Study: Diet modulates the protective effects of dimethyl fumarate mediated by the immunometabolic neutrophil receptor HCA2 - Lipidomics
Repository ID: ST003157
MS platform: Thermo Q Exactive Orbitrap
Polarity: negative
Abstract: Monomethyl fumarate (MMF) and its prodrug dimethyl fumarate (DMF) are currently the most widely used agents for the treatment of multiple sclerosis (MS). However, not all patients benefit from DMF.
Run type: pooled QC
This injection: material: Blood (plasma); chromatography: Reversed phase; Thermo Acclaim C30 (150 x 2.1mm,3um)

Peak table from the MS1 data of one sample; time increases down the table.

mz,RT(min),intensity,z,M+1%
1714.090,9.36,1.3e5,-,-
2532.684,9.36,1.1e5,-,-
1858.084,9.40,3.8e5,1,84
903.524,9.40,3.4e5,-,-
761.583,9.40,3.4e5,-,-
900.499,9.40,2.8e5,-,-
1832.067,9.40,2.4e5,1,82
767.540,9.40,1.8e5,-,-
1023.514,9.40,1.6e5,-,-
928.507,9.40,1.6e5,-,-
860.518,9.40,1.4e5,-,-
2598.673,9.40,1.2e5,-,-
1686.071,9.40,1.1e5,-,-
952.553,9.40,1.1e5,-,-
956.526,9.40,1.1e5,-,-
1781.080,9.40,1.1e5,-,-
1736.120,9.40,1.0e5,-,-
1000.505,9.40,1.0e5,-,-
2711.636,9.40,7.4e4,-,-
1477.862,9.46,2.8e5,-,-
962.538,9.46,1.7e5,-,-
1747.118,9.50,2.2e5,-,-
1815.102,9.50,1.6e5,-,-
1842.123,9.55,3.3e5,-,-
787.577,9.55,3.3e5,-,-
1741.155,9.55,2.8e5,1,124
1717.157,9.55,2.7e5,1,82
1729.146,9.55,2.7e5,-,-
1686.180,9.55,2.6e5,1,79
1057.544,9.55,2.3e5,-,-
1124.527,9.55,1.9e5,-,-
1785.143,9.55,1.5e5,-,-
2667.644,9.55,9.1e4,1,100
736.577,9.60,3.9e5,-,-
811.620,9.60,3.8e5,1,48
2526.710,9.60,3.6e5,-,-
2513.708,9.60,2.8e5,1,111
1711.099,9.60,2.8e5,1,107
2490.714,9.60,2.5e5,1,66
2501.699,9.60,2.4e5,-,-
